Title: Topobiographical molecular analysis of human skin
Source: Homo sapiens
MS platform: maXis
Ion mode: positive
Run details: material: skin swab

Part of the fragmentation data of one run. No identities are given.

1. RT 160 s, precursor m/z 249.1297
strong (>30%): 115.054 116.061 128.062 129.072 141.070 159.079 171.081 187.075 189.090 231.101

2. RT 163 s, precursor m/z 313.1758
strong (>30%): 105.033 120.081 149.060
medium (5-30%): 121.085 131.089 145.067 151.039 155.105 166.084 279.134

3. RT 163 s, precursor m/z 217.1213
strong (>30%): 111.044 155.071 173.080
medium (5-30%): 101.061 105.036 128.062 129.056 156.074 174.085 199.095

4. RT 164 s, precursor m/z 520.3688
strong (>30%): 503.306 504.308
medium (5-30%): 133.086 177.113 221.136 265.164 309.190 339.164 357.178 505.310

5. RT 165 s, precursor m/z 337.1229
strong (>30%): 115.048 115.085 120.078 122.082 140.047 145.111 181.087 192.013 229.138 253.105

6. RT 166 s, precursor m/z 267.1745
strong (>30%): 107.050 119.017 133.061 144.098 164.082 167.078 206.120 247.132 265.101 265.141

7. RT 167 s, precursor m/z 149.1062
strong (>30%): 107.049
medium (5-30%): 92.016 105.010 105.034 105.070 106.030 108.053 138.059 142.057 145.056

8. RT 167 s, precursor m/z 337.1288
strong (>30%): 105.071 119.060 120.080 165.090 177.103 181.124 209.091 248.038 292.345 335.147

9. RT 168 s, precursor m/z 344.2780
strong (>30%): 163.075 181.049 185.164 213.160
medium (5-30%): 105.033 182.054 186.168 214.160 231.168 325.092

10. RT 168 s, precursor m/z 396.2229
strong (>30%): 203.120 231.115 232.118
medium (5-30%): 120.081 158.097 204.126 205.122 265.156 266.157 348.220

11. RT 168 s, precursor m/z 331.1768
strong (>30%): 149.060 287.125
medium (5-30%): 128.062 137.059 151.075 223.078 253.083 255.102 285.113 313.140

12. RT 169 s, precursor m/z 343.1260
strong (>30%): 163.075 181.049
medium (5-30%): 105.033 140.047 155.070 164.079 182.053 199.056 213.159 325.093

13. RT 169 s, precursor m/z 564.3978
strong (>30%): 547.332 548.338
medium (5-30%): 133.086 177.112 265.165 309.193 337.104 353.223 503.296 549.337

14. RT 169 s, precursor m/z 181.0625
strong (>30%): 91.057 107.089 108.021 109.030 119.088 141.962 153.057 159.994 160.080 171.066

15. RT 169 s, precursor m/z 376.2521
strong (>30%): 169.133 217.137 245.133 263.142
medium (5-30%): 151.049 181.047 207.063 218.137 246.134 264.140

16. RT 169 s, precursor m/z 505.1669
strong (>30%): 102.060 181.054 209.155 231.100 239.092 265.110 372.229 382.706 426.759 503.127

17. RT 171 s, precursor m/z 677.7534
strong (>30%): 337.103 365.136
medium (5-30%): 164.077 325.190 353.192 366.141 367.138 367.166 433.169 676.048

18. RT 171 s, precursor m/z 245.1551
strong (>30%): 125.096 171.102 189.111 227.127
medium (5-30%): 97.100 107.085 135.082 153.090 209.114 228.127

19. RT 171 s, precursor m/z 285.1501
strong (>30%): 97.001 115.053 149.132 171.098 201.050 231.065 247.252 251.138 283.118 283.153

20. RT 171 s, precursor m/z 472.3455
strong (>30%): 246.145 341.220
medium (5-30%): 199.181 227.176 228.126 229.118 243.132 267.145 342.208 359.233

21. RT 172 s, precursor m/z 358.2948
strong (>30%): 105.033 163.075 199.180 227.175
medium (5-30%): 145.068 164.078 189.077 225.051 246.194 285.105

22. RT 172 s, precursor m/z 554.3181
strong (>30%): 337.105
medium (5-30%): 111.046 155.073 166.082 239.090 285.119 307.150 493.821 508.312 520.772

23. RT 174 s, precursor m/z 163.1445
strong (>30%): 107.070
medium (5-30%): 89.059 89.070 101.097 102.102 105.034 108.074 118.062 145.017 145.129

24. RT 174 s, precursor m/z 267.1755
strong (>30%): 119.082 182.106 183.111 184.103 191.037 265.139
medium (5-30%): 185.098 186.102 189.162 203.136

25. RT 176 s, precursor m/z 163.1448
strong (>30%): 101.096 105.034 107.070
medium (5-30%): 89.060 106.042 108.072 131.046 133.068 145.018 151.067

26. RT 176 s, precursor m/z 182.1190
strong (>30%): 163.133
medium (5-30%): 107.069 154.075 164.135
weak (<5%): 111.011 113.025 131.037 163.028 165.136 180.077

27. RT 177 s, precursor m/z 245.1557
strong (>30%): 125.096 171.101 189.113 227.129
medium (5-30%): 107.086 135.084 143.107 153.091 190.116 219.086

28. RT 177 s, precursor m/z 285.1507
strong (>30%): 101.019 110.066 114.090 122.071 183.107 224.088 226.108 243.229 265.093 283.117

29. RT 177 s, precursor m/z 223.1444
strong (>30%): 109.068 145.946 163.130 205.116 215.134
medium (5-30%): 108.029 163.108 183.072 198.151 219.104

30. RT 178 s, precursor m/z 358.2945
strong (>30%): 163.075 199.180 227.176
medium (5-30%): 105.033 132.097 185.113 200.183 228.180 245.184 286.122

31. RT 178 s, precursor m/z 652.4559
strong (>30%): 337.103 635.384 636.385
medium (5-30%): 133.086 175.094 177.113 309.192 338.106 339.108 637.394

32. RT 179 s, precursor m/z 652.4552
strong (>30%): 337.103 338.110 635.380
medium (5-30%): 102.073 177.115 335.180 377.188 608.330 636.386 637.232

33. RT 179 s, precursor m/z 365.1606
strong (>30%): 148.051 151.042 162.061 185.116 209.079 218.126 236.140 259.106 345.139 347.185

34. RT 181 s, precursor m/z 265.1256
strong (>30%): 173.059 190.061 205.086 217.086
medium (5-30%): 115.054 145.065 147.044 174.064 203.069 235.095

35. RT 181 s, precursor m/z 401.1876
strong (>30%): 167.070 185.115 217.085 239.092 331.121 351.124 383.147
medium (5-30%): 205.085 207.067 272.152

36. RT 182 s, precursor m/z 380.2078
strong (>30%): 150.069 171.102 248.138 249.144
medium (5-30%): 120.082 189.112 190.116 219.146 247.146 380.208

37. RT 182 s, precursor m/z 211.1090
strong (>30%): 105.035 109.104 123.081 149.060 151.107 177.059
medium (5-30%): 121.067 135.078 147.041 181.080

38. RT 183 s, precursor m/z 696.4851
strong (>30%): 679.418 680.410
medium (5-30%): 133.084 247.140 303.090 325.141 337.104 507.138 511.208 650.070

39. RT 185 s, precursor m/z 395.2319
strong (>30%): 96.087 113.059 114.112 185.117 199.090 199.171 263.164 299.112 308.116 393.190

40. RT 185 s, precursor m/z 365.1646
strong (>30%): 146.100 163.088 181.047 185.113 199.110 265.055 272.096 275.056 318.225 363.177

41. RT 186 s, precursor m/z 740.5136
strong (>30%): 723.439 724.431
medium (5-30%): 133.088 136.071 177.106 183.102 265.165 395.205 498.200 501.206

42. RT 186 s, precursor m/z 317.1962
strong (>30%): 107.049 149.060
medium (5-30%): 99.044 105.033 133.066 147.080 161.097 187.112 220.105 281.161

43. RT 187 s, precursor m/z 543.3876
strong (>30%): 157.132 228.134 246.145 298.212 359.228 412.253 413.242
medium (5-30%): 185.129 360.227 526.323

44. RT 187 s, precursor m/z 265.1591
strong (>30%): 135.080 153.089 163.113 173.091 209.117 219.097 230.075 241.085 249.143 255.102

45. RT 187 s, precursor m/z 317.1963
strong (>30%): 149.059
medium (5-30%): 80.953 105.034 107.047 133.065 150.065 187.106 188.119 233.088 281.167

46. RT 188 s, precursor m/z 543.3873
strong (>30%): 157.132 185.126 228.132 246.144 298.211 359.228 412.256 413.240
medium (5-30%): 360.232 525.343

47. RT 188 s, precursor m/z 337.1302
strong (>30%): 99.044 192.099 194.116 195.104 199.070 273.111 313.212 331.126 335.181
medium (5-30%): 204.067

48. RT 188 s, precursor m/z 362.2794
strong (>30%): 163.076
medium (5-30%): 105.033 106.036 164.078 233.188 247.062 251.198 309.212 324.218 326.231

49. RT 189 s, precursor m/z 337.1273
strong (>30%): 157.083 163.151 227.125 242.099 283.152 301.164 302.167 335.179
medium (5-30%): 236.018 258.096

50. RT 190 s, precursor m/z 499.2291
strong (>30%): 149.061 181.049 297.158 337.103 338.101 389.174 496.185 496.240
medium (5-30%): 186.073 406.668

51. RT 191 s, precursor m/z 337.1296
strong (>30%): 335.184
medium (5-30%): 130.049 158.071 188.037 195.062 203.082 207.091 258.230 271.126 280.880

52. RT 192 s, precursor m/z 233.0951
strong (>30%): 173.079 217.107
medium (5-30%): 111.046 184.069 199.039 199.095 200.000 211.018 212.106 218.069

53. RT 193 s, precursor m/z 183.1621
strong (>30%): 153.054 156.137
medium (5-30%): 97.967 123.048 125.060 142.050 143.106 153.828 157.142 181.050

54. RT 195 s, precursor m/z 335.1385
strong (>30%): 149.060 150.061 230.067
medium (5-30%): 105.037 127.075 160.994 233.073 240.098 267.166 335.143

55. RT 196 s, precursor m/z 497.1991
strong (>30%): 151.039 169.050 185.080 295.082
medium (5-30%): 125.060 152.043 154.059 313.094 314.094 337.105

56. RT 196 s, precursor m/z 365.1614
strong (>30%): 105.033 124.087 127.075 161.098 229.005 239.129 267.160 285.142 309.175 363.194

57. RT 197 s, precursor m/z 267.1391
strong (>30%): 91.054 227.035 245.045 249.147 265.137
medium (5-30%): 121.071 139.042 189.085 193.079 226.114

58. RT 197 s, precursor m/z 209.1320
strong (>30%): 105.034 149.059
medium (5-30%): 111.045 111.080 113.063 135.115 149.136 153.129 181.125 191.108

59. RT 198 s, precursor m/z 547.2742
strong (>30%): 337.104
medium (5-30%): 147.099 233.075 338.108 339.140 365.138 373.194 385.156 386.171 459.476

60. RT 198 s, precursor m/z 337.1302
strong (>30%): 335.182
medium (5-30%): 121.062 125.066 153.094 175.148 187.171 214.019 257.094 265.145 274.150

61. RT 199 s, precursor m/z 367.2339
strong (>30%): 365.136
medium (5-30%): 251.126 291.155 309.164 365.191
weak (<5%): 125.059 163.072 167.070 185.113 248.103

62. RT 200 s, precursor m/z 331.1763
strong (>30%): 149.060 287.129
medium (5-30%): 105.035 137.060 150.064 151.074 213.109 255.102 277.179 313.141

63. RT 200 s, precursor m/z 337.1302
strong (>30%): 335.184
medium (5-30%): 123.044 138.096 143.094 192.094 199.149 228.113 243.060 297.193 334.663

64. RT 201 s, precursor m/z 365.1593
strong (>30%): 177.082 251.125 252.127 265.145 267.030 275.198 284.092 291.123 327.205 363.177

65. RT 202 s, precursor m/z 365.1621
strong (>30%): 100.080 149.098 167.069 185.117 186.063 201.138 228.122 251.127 282.089 361.044

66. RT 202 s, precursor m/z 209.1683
strong (>30%): 149.060
medium (5-30%): 88.960 99.044 99.082 105.034 133.099 153.091 173.132 175.148 191.115

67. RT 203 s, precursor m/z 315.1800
strong (>30%): 105.032 149.059 279.140
medium (5-30%): 150.064 174.063 211.080 275.137 290.143 297.155 298.172

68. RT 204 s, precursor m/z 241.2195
strong (>30%): 239.090
medium (5-30%): 123.118 143.106 157.020 163.075 173.005 199.051 207.137 209.155 210.167

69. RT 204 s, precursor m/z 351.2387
strong (>30%): 173.047 192.063 235.089 240.043 250.109 263.116 278.194 317.211 349.161 349.200

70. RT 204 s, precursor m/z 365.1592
strong (>30%): 129.050 193.209 194.041 244.106 249.044 249.110 251.126 283.102 327.179 363.213

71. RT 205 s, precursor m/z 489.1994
strong (>30%): 100.991 145.016 163.025 251.078 361.117
medium (5-30%): 185.010 211.028 274.068 287.089 451.984

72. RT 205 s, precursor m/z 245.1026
strong (>30%): 181.062
medium (5-30%): 124.049 145.020 151.110 161.061 163.025 181.031 202.114 205.115 209.151

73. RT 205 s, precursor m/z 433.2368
strong (>30%): 155.068 217.105 233.076 389.186
medium (5-30%): 111.043 149.095 175.085 245.086 272.175 415.185

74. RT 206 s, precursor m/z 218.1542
strong (>30%): 201.112
medium (5-30%): 111.045 129.054 155.070 155.107 183.103 202.115
weak (<5%): 101.060 130.053 188.050

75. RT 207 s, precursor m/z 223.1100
strong (>30%): 109.059 133.013 133.102 153.048 153.091 169.984 185.058 189.134 200.076 221.083

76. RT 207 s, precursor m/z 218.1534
strong (>30%): 129.054 201.114
medium (5-30%): 101.062 111.045 141.087 155.069 173.079 183.102 202.118 203.123

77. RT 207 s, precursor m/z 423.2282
strong (>30%): 223.095 225.108
medium (5-30%): 109.068 185.055 220.106 224.099 241.076 257.183 277.092 405.186

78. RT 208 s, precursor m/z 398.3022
strong (>30%): 103.076 129.091 147.102 173.119 177.108 191.128 235.161 381.246
medium (5-30%): 237.110 382.258

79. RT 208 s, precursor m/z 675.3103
strong (>30%): 151.039 313.091
medium (5-30%): 137.059 152.039 163.073 169.048 314.096 327.158 337.102 365.137

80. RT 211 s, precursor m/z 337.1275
strong (>30%): 303.159 328.180 335.179
medium (5-30%): 132.040 149.061 167.109 215.149 233.158 235.106 321.242

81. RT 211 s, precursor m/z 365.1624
strong (>30%): 123.079 165.066 192.098 201.081 209.119 243.099 247.084 280.168 363.178 363.204

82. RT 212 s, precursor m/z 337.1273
strong (>30%): 122.066 141.028 150.066 191.119 238.173 241.264 259.119 299.081 320.239 335.179

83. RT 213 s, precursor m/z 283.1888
strong (>30%): 107.049
medium (5-30%): 108.051 133.064 189.127
weak (<5%): 121.066 121.100 147.080 175.112 250.155 265.152

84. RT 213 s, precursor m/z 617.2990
strong (>30%): 132.097 312.684 335.202 337.111 400.195 436.757 468.147 583.533 614.219 614.748

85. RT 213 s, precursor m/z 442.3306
strong (>30%): 103.076 147.102 173.118 191.127 233.077 317.112 425.277
medium (5-30%): 129.091 265.161 440.263

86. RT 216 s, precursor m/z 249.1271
strong (>30%): 131.082 155.105 160.987 169.045 185.117 189.091 212.109 221.086 232.073 232.157

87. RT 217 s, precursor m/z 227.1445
strong (>30%): 135.116 163.111 181.122 209.116
medium (5-30%): 121.102 136.119 145.100 164.116 182.124 210.120

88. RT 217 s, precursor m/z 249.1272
strong (>30%): 119.021 127.068 169.218 171.080 174.068 177.056 179.003 207.072 221.113 231.137

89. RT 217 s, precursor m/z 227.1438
strong (>30%): 135.117 163.112 181.123 209.118
medium (5-30%): 107.085 135.081 136.120 145.101 149.061 164.116

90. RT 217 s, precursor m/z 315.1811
strong (>30%): 105.034 149.060
medium (5-30%): 105.068 106.037 107.050 133.063 134.066 150.062 191.104 284.095

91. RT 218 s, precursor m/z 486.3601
strong (>30%): 129.093 147.103 173.116 191.126 217.142 219.135 261.108 281.181 337.095 451.276

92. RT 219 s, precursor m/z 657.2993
strong (>30%): 181.050 343.101
medium (5-30%): 107.048 133.068 153.055 199.058 321.151 339.158 340.164 344.106

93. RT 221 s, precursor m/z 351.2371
strong (>30%): 333.202 349.194
medium (5-30%): 105.071 123.065 124.016 151.090 195.101 209.073 219.069 251.207

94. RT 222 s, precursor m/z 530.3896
strong (>30%): 147.104 173.117 513.324
medium (5-30%): 129.089 133.083 203.159 217.144 219.079 355.198 397.146

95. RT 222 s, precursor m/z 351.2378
strong (>30%): 196.105 248.110 254.137 349.195
medium (5-30%): 177.130 219.145 255.130 263.109 332.676 349.158

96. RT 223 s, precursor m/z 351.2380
strong (>30%): 349.163 349.203
medium (5-30%): 99.042 105.031 193.122 200.132 235.224 251.119 259.196 275.138

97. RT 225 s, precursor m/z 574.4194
strong (>30%): 103.075 365.135
medium (5-30%): 147.104 177.116 265.161 269.103 337.098 344.139 366.139 428.259

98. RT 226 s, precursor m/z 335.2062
strong (>30%): 105.033 137.135 149.057 150.060 195.065 195.093 272.161 297.148 319.201 319.238

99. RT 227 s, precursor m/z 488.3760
strong (>30%): 116.066 131.106 137.068 147.101 149.100 175.132 191.128 385.240 473.243 486.767

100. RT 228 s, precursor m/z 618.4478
strong (>30%): 129.093 145.095 165.092 191.155 305.196 360.734 365.137 388.892 439.516 580.176
